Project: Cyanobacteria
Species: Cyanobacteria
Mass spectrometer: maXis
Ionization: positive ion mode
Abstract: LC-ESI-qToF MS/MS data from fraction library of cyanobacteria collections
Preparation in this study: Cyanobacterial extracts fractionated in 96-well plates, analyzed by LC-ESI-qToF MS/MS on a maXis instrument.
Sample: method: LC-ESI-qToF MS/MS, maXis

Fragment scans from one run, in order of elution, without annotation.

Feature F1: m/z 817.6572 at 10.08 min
301.141,109 / 302.139,40 /
407.032,49 / 413.265,999 /
414.269,154 / 415.272,40 /
427.281,701 / 427.349,52 /
428.284,193 / 429.241,542 /
429.329,49 / 430.243,259 /
431.242,77 / 814.582,42

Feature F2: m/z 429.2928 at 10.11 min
109.116,59 / 139.039,47 /
151.999,42 / 158.963,128 /
159.976,49 / 192.098,46 /
215.106,41 / 225.166,48 /
226.950,312 / 233.145,43 /
249.217,52 / 251.146,42 /
259.168,45 / 299.203,43 /
299.990,43 / 302.148,46 /
309.136,47 / 311.225,43 /
331.263,72 / 346.272,50 /
353.134,54 / 387.172,46 /
413.266,42 / 413.327,41 /
425.498,45 / 427.282,999 /
427.369,45 / 427.446,47

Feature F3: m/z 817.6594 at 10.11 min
301.143,152 / 413.265,999 /
414.266,382 / 415.274,74 /
427.281,790 / 428.288,222 /
429.238,305 / 429.287,54 /
430.247,52 / 430.914,44 /
431.238,59 / 753.564,46

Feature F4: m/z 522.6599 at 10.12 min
133.111,657 / 137.093,533 /
158.963,561 / 177.124,657 /
180.893,588 / 182.889,602 /
184.887,547 / 191.023,533 /
194.128,698 / 201.046,766 /
216.933,834 / 230.119,670 /
241.046,739 / 251.083,588 /
279.105,616 / 289.145,739 /
303.263,711 / 307.219,533 /
349.256,602 / 361.215,588 /
413.261,670 / 414.278,547 /
437.892,752 / 447.374,561 /
448.288,698 / 507.333,575 /
515.265,602 / 520.817,999

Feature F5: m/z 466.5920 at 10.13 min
113.855,242 / 117.095,236 /
137.091,310 / 155.071,254 /
165.162,236 / 165.206,230 /
175.197,341 / 184.138,248 /
189.074,360 / 189.124,341 /
203.168,341 / 219.192,341 /
223.182,254 / 227.008,261 /
250.214,298 / 264.014,273 /
314.927,236 / 320.293,242 /
327.031,360 / 366.320,254 /
394.363,261 / 417.341,236 /
427.388,999 / 428.393,589 /
442.257,242 / 450.464,316 /
463.356,230 / 464.440,230

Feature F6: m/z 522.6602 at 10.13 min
110.138,647 / 111.107,669 /
171.052,624 / 184.934,999 /
194.179,590 / 195.153,534 /
197.060,500 / 203.151,500 /
219.157,601 / 232.205,624 /
235.186,534 / 237.217,636 /
242.273,488 / 250.230,568 /
253.163,556 / 279.174,511 /
320.939,500 / 331.309,658 /
338.121,590 / 360.425,477 /
378.021,658 / 388.951,511 /
389.376,636 / 423.277,511 /
456.952,545 / 520.623,500 /
520.706,500 / 520.740,545

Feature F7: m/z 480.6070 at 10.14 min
149.059,70 / 157.117,73 /
161.169,73 / 167.055,80 /
199.124,78 / 219.095,77 /
227.018,77 / 239.247,72 /
246.217,65 / 269.186,73 /
279.264,75 / 297.905,68 /
304.352,70 / 323.359,75 /
324.785,104 / 329.280,89 /
330.328,65 / 339.274,77 /
343.219,138 / 413.371,999 /
413.421,75 / 414.372,210 /
415.367,87 / 442.680,68 /
446.418,75 / 449.522,75 /
454.426,77 / 478.549,66

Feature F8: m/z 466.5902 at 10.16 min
107.116,75 / 111.069,69 /
122.082,73 / 151.116,98 /
160.004,84 / 194.176,82 /
204.046,107 / 207.164,69 /
212.135,80 / 215.198,109 /
227.011,87 / 227.159,80 /
235.190,87 / 253.180,84 /
304.165,100 / 354.900,76 /
399.299,98 / 399.991,71 /
405.434,86 / 423.432,73 /
425.388,71 / 427.389,999 /
428.387,317 / 429.399,124 /
441.366,71 / 445.405,115 /
464.293,95 / 464.437,69

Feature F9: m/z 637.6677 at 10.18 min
86.077,314 / 131.083,485 /
132.091,308 / 133.065,468 /
135.118,770 / 145.099,422 /
149.132,428 / 157.101,496 /
158.963,439 / 163.147,308 /
173.131,451 / 195.118,371 /
199.107,342 / 201.127,502 /
219.137,411 / 226.952,765 /
243.173,331 / 340.280,371 /
362.923,833 / 371.295,474 /
372.298,554 / 399.405,314 /
408.282,314 / 430.920,999 /
445.482,337 / 591.547,434 /
592.580,417 / 634.421,388

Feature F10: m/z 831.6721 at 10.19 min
226.952,109 / 270.986,42 /
301.215,41 / 313.219,49 /
345.906,40 / 396.745,40 /
413.265,245 / 414.267,79 /
427.280,999 / 428.285,331 /
429.242,106 / 429.279,83 /
437.277,70 / 439.284,63 /
443.255,61 / 443.311,50 /
781.634,40 / 829.523,42

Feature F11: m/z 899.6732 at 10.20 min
123.048,324 / 175.074,294 /
226.955,558 / 229.121,372 /
259.130,381 / 261.107,510 /
276.165,277 / 295.131,999 /
297.187,307 / 357.199,333 /
363.196,683 / 411.247,298 /
413.264,268 / 414.264,272 /
427.286,337 / 429.225,329 /
431.259,264 / 432.252,355 /
494.562,359 / 495.299,337 /
508.580,662 / 567.402,272 /
599.441,277 / 628.434,251 /
629.452,272 / 667.422,605 /
668.425,272 / 897.530,290

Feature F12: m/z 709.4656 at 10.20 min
120.077,116 / 211.034,85 /
213.123,85 / 226.945,80 /
231.135,118 / 241.182,86 /
307.225,999 / 307.285,80 /
308.176,79 / 308.226,181 /
316.216,80 / 317.206,115 /
319.219,108 / 321.234,93 /
399.250,88 / 406.278,104 /
413.264,215 / 418.283,105 /
419.279,97 / 426.263,96 /
427.287,182 / 428.283,112 /
435.274,79 / 639.443,79 /
644.581,79 / 661.448,105 /
705.496,122 / 707.481,82

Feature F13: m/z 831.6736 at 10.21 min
157.063,44 / 226.951,59 /
271.238,45 / 403.416,43 /
413.267,166 / 414.141,43 /
414.271,118 / 425.277,109 /
426.275,54 / 427.282,999 /
428.283,433 / 429.243,65 /
429.288,110 / 430.248,48 /
430.915,55 / 437.299,45 /
439.278,75 / 440.295,47 /
441.293,79 / 443.258,100 /
443.323,41 / 640.850,41 /
763.494,43

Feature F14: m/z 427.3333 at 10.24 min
133.095,131 / 157.103,120 /
158.969,237 / 163.077,150 /
189.014,112 / 199.144,150 /
226.950,585 / 275.161,114 /
275.199,133 / 288.921,139 /
302.146,144 / 306.049,123 /
307.264,155 / 315.163,207 /
327.280,128 / 331.264,117 /
371.177,150 / 378.829,133 /
386.246,112 / 399.279,136 /
409.095,147 / 413.757,123 /
418.669,158 / 422.296,112 /
424.011,123 / 424.491,368 /
425.279,999 / 425.492,180

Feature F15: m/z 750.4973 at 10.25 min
413.266,53 / 653.317,48 /
693.353,53 / 709.381,999 /
710.384,570 / 711.382,576 /
712.382,237 / 713.385,44

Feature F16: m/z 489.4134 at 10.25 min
106.068,319 / 117.068,333 /
135.114,319 / 170.157,347 /
184.889,312 / 193.123,347 /
194.103,404 / 201.123,312 /
202.857,347 / 220.932,574 /
221.116,291 / 223.168,319 /
235.170,312 / 258.196,390 /
276.163,489 / 305.207,297 /
307.221,510 / 315.198,361 /
413.266,999 / 417.330,333 /
427.254,347 / 446.835,347 /
468.847,312 / 474.313,347 /
486.261,319 / 486.510,532 /
487.337,659 / 487.494,333

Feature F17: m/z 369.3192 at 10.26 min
108.086,686 / 121.102,537 /
129.068,999 / 131.083,746 /
153.086,522 / 165.167,656 /
178.150,567 / 185.885,641 /
186.995,805 / 189.057,596 /
204.917,581 / 214.060,552 /
241.189,611 / 247.243,790 /
248.778,656 / 252.872,761 /
258.235,567 / 277.173,641 /
293.206,552 / 303.753,596 /
309.215,492 / 311.289,581 /
353.112,626 / 353.284,567 /
366.343,552 / 367.216,611 /
367.241,537 / 367.273,626

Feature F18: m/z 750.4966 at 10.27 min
413.267,45 / 693.348,44 /
709.380,999 / 710.383,457 /
711.380,493 / 712.383,186 /
713.387,50

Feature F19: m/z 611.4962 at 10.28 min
155.084,586 / 158.966,626 /
164.068,586 / 174.159,546 /
178.096,599 / 179.120,786 /
181.126,572 / 193.086,599 /
200.947,892 / 215.150,693 /
237.191,626 / 249.148,613 /
286.310,560 / 295.318,719 /
299.157,586 / 303.236,572 /
327.229,546 / 333.206,599 /
343.192,599 / 371.253,560 /
388.231,572 / 411.291,586 /
429.254,640 / 439.351,613 /
498.898,599 / 544.429,640 /
569.421,999 / 609.398,866

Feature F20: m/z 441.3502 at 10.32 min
93.068,289 / 154.006,239 /
168.005,320 / 170.118,245 /
213.184,270 / 226.948,232 /
229.131,270 / 234.996,245 /
252.856,364 / 259.159,239 /
263.260,283 / 288.922,239 /
296.143,352 / 304.957,251 /
307.227,390 / 315.150,308 /
368.303,320 / 371.166,270 /
372.165,239 / 373.945,239 /
394.273,264 / 399.334,276 /
401.272,308 / 438.499,402 /
439.280,571 / 439.319,999 /
439.360,239 / 439.506,371

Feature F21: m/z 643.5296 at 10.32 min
109.102,183 / 121.093,169 /
187.152,155 / 225.008,162 /
227.186,193 / 237.148,176 /
279.194,999 / 280.200,276 /
280.265,162 / 297.285,158 /
313.131,179 / 320.302,158 /
321.207,155 / 352.230,155 /
355.215,334 / 371.158,169 /
441.293,303 / 525.392,221 /
543.395,165 / 551.406,272 /
582.752,158 / 595.431,183 /
596.443,158 / 640.443,248 /
640.618,179 / 640.938,279 /
641.437,534 / 641.629,176

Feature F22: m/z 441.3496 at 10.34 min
93.069,176 / 177.163,225 /
203.044,201 / 226.947,191 /
259.169,215 / 263.237,191 /
281.036,176 / 307.221,397 /
314.866,171 / 315.147,235 /
371.162,348 / 377.313,201 /
399.319,343 / 400.266,186 /
400.967,176 / 405.339,132 /
437.777,176 / 438.310,211 /
438.414,191 / 438.502,813 /
439.284,999 / 439.367,367 /
439.501,269

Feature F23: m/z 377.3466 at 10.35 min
106.075,178 / 133.102,182 /
150.091,208 / 163.145,200 /
211.162,178 / 224.001,217 /
260.880,187 / 279.187,213 /
288.726,169 / 301.299,174 /
306.241,174 / 307.226,999 /
308.227,347 / 308.274,217 /
346.211,152 / 347.274,195 /
350.254,156 / 354.268,391 /
357.279,161 / 358.687,226 /
360.781,217 / 375.198,156 /
375.253,169 / 375.295,308

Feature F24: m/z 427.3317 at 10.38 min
97.063,239 / 107.088,187 /
127.073,187 / 147.088,195 /
158.964,294 / 185.889,167 /
189.085,163 / 189.156,167 /
193.026,203 / 226.949,999 /
243.168,199 / 257.159,211 /
301.136,259 / 305.886,207 /
310.844,199 / 311.290,199 /
356.926,179 / 358.144,207 /
358.278,239 / 361.236,191 /
362.923,219 / 373.431,175 /
385.178,175 / 424.356,183 /
424.490,657 / 425.286,318 /
425.355,641 / 425.491,334

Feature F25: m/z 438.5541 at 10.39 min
141.161,325 / 159.117,302 /
161.129,271 / 169.124,294 /
171.005,271 / 193.189,341 /
231.160,333 / 240.180,341 /
242.278,317 / 253.883,302 /
281.206,325 / 286.287,317 /
296.048,410 / 297.001,348 /
307.222,256 / 316.143,325 /
331.206,294 / 333.898,310 /
353.730,287 / 360.321,294 /
369.259,302 / 371.165,999 /
389.166,279 / 393.220,317 /
399.212,348 / 399.324,325 /
419.974,287 / 436.409,279

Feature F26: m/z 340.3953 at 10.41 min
109.101,223 / 111.080,270 /
127.042,288 / 164.113,206 /
189.036,247 / 193.192,217 /
246.156,223 / 252.993,258 /
278.288,270 / 303.296,235 /
321.316,235 / 324.336,206 /
338.340,999

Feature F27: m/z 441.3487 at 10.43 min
105.081,45 / 166.192,51 /
180.111,41 / 193.156,44 /
204.112,42 / 209.091,61 /
214.250,41 / 271.968,40 /
278.165,52 / 290.892,41 /
299.190,45 / 307.221,72 /
310.922,40 / 315.158,148 /
335.227,43 / 341.415,49 /
366.162,63 / 371.166,82 /
389.276,56 / 391.191,41 /
408.276,48 / 430.073,43 /
438.502,999 / 438.884,42 /
439.277,168 / 439.505,490

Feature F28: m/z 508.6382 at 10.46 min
181.100,83 / 199.997,92 /
203.113,77 / 207.177,88 /
226.949,98 / 242.924,104 /
256.257,111 / 256.302,175 /
270.317,88 / 277.220,106 /
279.187,83 / 303.265,83 /
306.895,84 / 330.247,83 /
330.823,88 / 334.164,79 /
357.280,100 / 359.273,106 /
371.165,81 / 395.243,83 /
441.297,999 / 442.302,403 /
443.320,90 / 449.328,83 /
469.241,92 / 506.356,81 /
506.396,81 / 506.569,131

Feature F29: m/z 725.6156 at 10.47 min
115.109,40 / 145.099,44 /
187.088,44 / 187.156,51 /
194.845,43 / 233.204,41 /
252.877,56 / 279.194,74 /
295.167,42 / 307.225,999 /
308.228,278 / 309.230,104 /
315.152,68 / 319.151,49 /
356.236,42 / 441.298,421 /
442.304,205 / 443.297,65 /
459.299,62 / 521.244,43 /
527.303,43 / 655.458,60 /
661.457,45 / 677.468,84 /
678.479,68 / 686.435,44 /
694.483,47 / 723.485,67

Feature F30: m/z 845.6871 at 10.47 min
135.117,76 / 158.967,79 /
165.088,68 / 177.130,80 /
216.185,88 / 226.950,118 /
261.151,69 / 315.157,129 /
336.208,71 / 336.928,68 /
362.931,151 / 367.214,91 /
371.259,85 / 401.323,85 /
418.276,76 / 427.281,521 /
428.283,295 / 429.295,93 /
441.296,999 / 442.305,285 /
443.308,101 / 452.239,71 /
491.304,69 / 497.258,102 /
507.135,76 / 691.765,68 /
769.531,71 / 780.304,80

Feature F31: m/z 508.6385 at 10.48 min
158.962,53 / 170.169,56 /
199.154,73 / 203.028,51 /
204.121,46 / 209.109,50 /
226.948,52 / 235.144,46 /
254.283,55 / 256.254,63 /
258.310,56 / 274.148,52 /
276.168,60 / 279.195,68 /
306.904,52 / 307.220,89 /
308.887,72 / 315.186,57 /
351.303,62 / 371.168,58 /
372.848,48 / 439.284,56 /
441.297,999 / 442.300,552 /
443.305,62 / 451.326,52 /
483.324,51 / 506.364,71

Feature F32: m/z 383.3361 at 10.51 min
106.923,521 / 175.803,619 /
270.284,563 / 307.227,507 /
308.216,521 / 312.243,605 /
313.795,535 / 358.866,563 /
380.048,549 / 381.275,999 /
381.302,830

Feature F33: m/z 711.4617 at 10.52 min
226.950,279 / 226.993,110 /
251.190,110 / 275.124,136 /
279.193,122 / 293.207,999 /
294.210,299 / 294.940,230 /
307.217,175 / 308.887,104 /
317.181,114 / 320.243,106 /
382.142,118 / 409.210,106 /
427.277,118 / 441.302,342 /
442.298,179 / 452.282,199 /
475.376,189 / 486.284,112 /
494.565,106 / 507.059,100 /
507.359,98 / 597.411,102 /
615.378,102 / 677.458,149 /
709.162,98 / 709.652,112

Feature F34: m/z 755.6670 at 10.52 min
138.826,55 / 149.100,54 /
248.184,57 / 257.153,68 /
265.980,60 / 273.226,56 /
309.198,61 / 313.217,94 /
335.255,81 / 336.265,130 /
346.261,54 / 387.250,55 /
413.274,70 / 430.920,61 /
442.295,78 / 476.380,63 /
483.520,54 / 533.384,57 /
710.384,194 / 711.382,999 /
712.382,557 / 713.374,116 /
720.570,72 / 752.415,55 /
752.465,60 / 753.511,87 /
753.565,169 / 753.668,63

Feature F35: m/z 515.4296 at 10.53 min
107.971,207 / 128.953,156 /
131.085,152 / 149.132,152 /
157.078,173 / 165.144,173 /
191.030,156 / 203.100,169 /
219.185,152 / 235.125,163 /
259.128,159 / 273.182,176 /
274.177,159 / 279.191,999 /
280.191,612 / 281.210,183 /
315.193,370 / 343.228,190 /
348.251,159 / 378.896,152 /
383.289,242 / 421.275,176 /
441.300,239 / 458.462,173 /
477.301,266 / 496.300,156 /
513.344,391 / 513.396,176

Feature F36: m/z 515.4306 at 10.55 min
111.117,133 / 158.963,359 /
177.177,198 / 186.919,161 /
226.949,220 / 227.946,136 /
240.896,133 / 242.926,248 /
274.187,139 / 275.161,213 /
279.193,999 / 280.201,359 /
299.241,164 / 315.191,300 /
316.210,182 / 335.339,142 /
378.318,145 / 383.282,142 /
413.268,145 / 441.297,356 /
445.312,213 / 471.397,136 /
477.321,182 / 478.317,136 /
497.368,136 / 512.583,220 /
513.358,220 / 513.402,192

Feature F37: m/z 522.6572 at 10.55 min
94.071,346 / 107.085,481 /
166.102,338 / 184.885,383 /
194.120,346 / 218.120,353 /
225.092,383 / 251.160,398 /
253.044,368 / 253.132,338 /
270.314,999 / 275.163,383 /
297.179,368 / 305.117,428 /
308.316,338 / 320.858,684 /
329.209,338 / 372.017,353 /
385.299,368 / 388.232,391 /
388.738,361 / 388.850,466 /
389.853,361 / 441.294,503 /
442.302,488 / 478.313,338 /
509.983,376 / 520.574,661

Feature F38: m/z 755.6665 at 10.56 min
158.967,107 / 177.089,197 /
223.135,64 / 245.152,108 /
277.136,65 / 300.257,67 /
304.193,65 / 311.247,68 /
313.216,81 / 319.160,68 /
335.254,95 / 387.247,89 /
411.288,71 / 452.254,71 /
467.362,64 / 488.189,68 /
655.321,72 / 694.342,69 /
695.347,103 / 709.490,65 /
710.068,68 / 710.376,181 /
711.382,999 / 712.380,883 /
713.386,189 / 714.395,159 /
753.401,65 / 753.563,301

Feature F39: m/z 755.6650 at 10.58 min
105.073,57 / 158.962,79 /
173.114,49 / 184.006,60 /
184.887,47 / 229.129,62 /
244.131,47 / 259.176,49 /
327.193,52 / 344.267,49 /
387.248,64 / 412.140,60 /
428.292,51 / 441.292,62 /
507.304,54 / 517.377,55 /
573.230,65 / 573.444,61 /
588.870,48 / 695.345,86 /
696.346,51 / 710.382,148 /
711.381,999 / 712.382,510 /
713.386,127 / 714.395,99 /
752.404,61 / 753.566,203

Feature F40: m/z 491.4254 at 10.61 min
136.180,478 / 140.958,274 /
145.118,345 / 170.149,513 /
199.030,267 / 203.183,422 /
213.115,415 / 226.949,302 /
242.285,309 / 244.175,281 /
265.266,274 / 268.302,647 /
270.312,999 / 285.813,260 /
288.916,281 / 305.243,316 /
306.008,324 / 307.217,260 /
353.076,415 / 357.133,260 /
422.326,260 / 438.286,324 /
449.342,309 / 454.882,267 /
488.331,415 / 488.387,478 /
489.313,260 / 489.349,760

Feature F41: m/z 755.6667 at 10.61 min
145.101,60 / 158.962,68 /
245.147,113 / 277.144,100 /
312.214,60 / 314.229,68 /
318.209,65 / 329.212,100 /
336.857,68 / 347.251,88 /
357.250,61 / 420.896,80 /
421.248,60 / 461.249,64 /
484.868,62 / 617.056,60 /
687.532,60 / 695.343,80 /
710.386,263 / 711.378,999 /
712.383,856 / 713.389,153 /
714.373,81 / 722.504,62 /
751.496,90 / 753.251,70 /
753.394,70 / 753.566,155

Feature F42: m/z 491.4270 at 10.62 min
122.059,302 / 128.066,346 /
132.985,264 / 149.131,264 /
182.164,275 / 201.146,275 /
226.952,939 / 234.115,302 /
242.285,972 / 270.315,999 /
277.212,264 / 285.073,264 /
307.228,313 / 319.339,269 /
327.229,593 / 357.144,373 /
362.917,291 / 394.827,258 /
407.030,285 / 475.385,296 /
486.390,280 / 487.360,307 /
488.321,285 / 488.400,307 /
489.301,483 / 489.316,313 /
489.329,565 / 489.393,401

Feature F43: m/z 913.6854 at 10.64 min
158.966,65 / 203.110,71 /
226.949,226 / 303.192,68 /
306.886,61 / 327.195,61 /
339.151,64 / 351.713,63 /
389.967,64 / 420.316,63 /
423.209,78 / 430.911,63 /
440.894,72 / 441.293,174 /
461.916,71 / 477.254,78 /
493.321,65 / 494.566,999 /
495.568,347 / 496.569,171 /
501.312,64 / 524.888,65 /
533.364,63 / 613.458,83 /
782.791,63 / 863.521,67 /
911.486,78 / 911.640,107

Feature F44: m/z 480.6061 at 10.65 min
441.298,999 / 442.301,367

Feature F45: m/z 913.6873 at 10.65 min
150.974,58 / 193.120,73 /
218.061,84 / 226.949,141 /
294.942,91 / 298.921,69 /
306.900,59 / 330.236,63 /
341.131,118 / 342.147,59 /
362.920,122 / 398.938,72 /
404.233,59 / 414.292,83 /
441.297,90 / 442.294,116 /
453.186,64 / 453.296,81 /
477.258,88 / 492.353,58 /
494.566,999 / 495.371,105 /
495.568,647 / 496.568,112 /
497.358,70 / 634.873,58 /
911.643,62 / 913.689,90

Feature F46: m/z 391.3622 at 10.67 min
135.116,468 / 149.017,544 /
174.126,582 / 184.887,468 /
226.958,582 / 263.180,784 /
266.775,493 / 279.189,493 /
280.136,443 / 293.208,582 /
308.236,556 / 329.231,506 /
350.180,481 / 350.810,468 /
389.258,329 / 389.299,999 /
389.345,936

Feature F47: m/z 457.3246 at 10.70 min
139.067,78 / 160.085,63 /
175.013,60 / 225.188,89 /
226.252,67 / 252.872,78 /
273.182,67 / 315.147,67 /
329.178,108 / 366.332,65 /
377.297,63 / 388.365,87 /
413.268,146 / 417.351,69 /
433.467,81 / 436.983,63 /
441.307,89 / 454.300,132 /
454.476,67 / 455.089,72 /
455.219,65 / 455.312,999 /
457.318,305

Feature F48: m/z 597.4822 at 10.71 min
49.895,362 / 90.979,398 /
135.081,413 / 178.147,362 /
195.124,340 / 201.126,333 /
211.133,304 / 217.051,376 /
219.126,391 / 226.949,999 /
235.128,369 / 258.185,420 /
279.193,586 / 280.190,376 /
294.942,376 / 327.194,384 /
341.209,702 / 342.221,347 /
343.228,405 / 345.094,326 /
347.256,311 / 362.934,326 /
441.278,347 / 461.081,311 /
483.362,311 / 528.366,500 /
595.389,818 / 595.434,471

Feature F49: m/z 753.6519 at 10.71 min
122.098,79 / 160.077,74 /
226.952,308 / 232.132,88 /
259.182,97 / 261.146,84 /
294.947,144 / 297.182,93 /
301.137,84 / 325.221,74 /
335.272,90 / 368.304,77 /
413.268,74 / 461.363,82 /
615.000,80 / 690.449,98 /
693.325,97 / 694.332,113 /
709.379,999 / 710.380,342 /
711.379,462 / 712.383,220 /
713.384,80 / 739.578,102 /
750.025,113 / 750.412,75 /
750.601,108 / 751.519,82

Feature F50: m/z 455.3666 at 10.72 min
175.020,472 / 176.016,384 /
184.890,395 / 190.165,450 /
197.022,494 / 306.889,417 /
311.845,395 / 329.169,406 /
330.178,406 / 410.236,461 /
413.272,999 / 414.190,560 /
414.268,329 / 428.152,483 /
448.239,428 / 452.475,428 /
453.288,746 / 453.519,340

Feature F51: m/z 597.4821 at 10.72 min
91.117,353 / 126.826,382 /
197.028,419 / 200.954,316 /
226.952,749 / 235.131,742 /
243.137,331 / 250.152,323 /
279.194,999 / 280.206,353 /
282.332,404 / 298.206,331 /
310.283,375 / 313.255,389 /
335.296,345 / 341.203,661 /
346.274,345 / 350.281,345 /
362.923,764 / 416.791,448 /
420.826,338 / 430.907,345 /
455.353,316 / 483.349,434 /
557.725,323 / 563.916,375 /
595.387,507 / 595.419,536
